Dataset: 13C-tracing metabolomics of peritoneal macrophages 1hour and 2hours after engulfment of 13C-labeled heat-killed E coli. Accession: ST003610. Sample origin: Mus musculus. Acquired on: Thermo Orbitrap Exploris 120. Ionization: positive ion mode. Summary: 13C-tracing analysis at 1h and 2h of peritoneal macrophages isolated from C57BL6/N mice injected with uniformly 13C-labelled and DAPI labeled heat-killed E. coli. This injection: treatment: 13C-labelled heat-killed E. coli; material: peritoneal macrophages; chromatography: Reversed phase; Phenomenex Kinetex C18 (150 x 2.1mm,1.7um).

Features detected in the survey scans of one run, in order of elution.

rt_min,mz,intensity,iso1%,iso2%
0.66,247.129,3.8e5,-,-
0.66,165.055,3.8e5,-,-
0.66,294.181,3.7e5,-,-
0.66,133.032,3.4e5,-,-
0.66,322.187,3.1e5,-,-
0.66,233.150,3.1e5,-,-
0.66,260.160,3.0e5,-,-
0.66,269.113,2.9e5,-,-
0.66,202.180,2.7e5,-,-
0.66,241.155,2.7e5,-,-
0.66,169.036,2.6e5,-,-
0.66,194.118,2.5e5,-,-
0.66,310.140,2.4e5,-,-
0.66,229.155,1.9e5,-,-
0.66,310.176,1.7e5,-,-
0.66,346.047,1.6e5,-,-
0.66,268.104,1.6e5,-,-
0.66,191.111,1.6e5,-,-
0.66,494.258,1.5e5,-,-
0.66,213.123,1.5e5,-,-
0.66,155.075,1.4e5,-,-
0.66,163.054,1.4e5,-,-
0.66,306.159,1.4e5,-,-
0.66,606.546,1.3e5,-,-
0.66,303.145,1.2e5,-,-
0.66,359.204,1.2e5,-,-
0.66,152.054,1.1e5,-,-
0.66,232.166,1.1e5,-,-
0.66,374.037,1.1e5,-,-
0.66,216.171,1.1e5,-,-
0.66,263.160,1.0e5,-,-
0.66,296.124,1.0e5,-,-
0.66,198.087,9.9e4,-,-
0.66,170.081,9.7e4,-,-
0.66,173.092,9.7e4,-,-
0.66,309.089,9.4e4,-,-
0.66,485.639,9.3e4,-,-
0.66,136.076,8.9e4,-,-
0.66,450.032,8.7e4,-,-
0.66,241.116,7.6e4,-,-
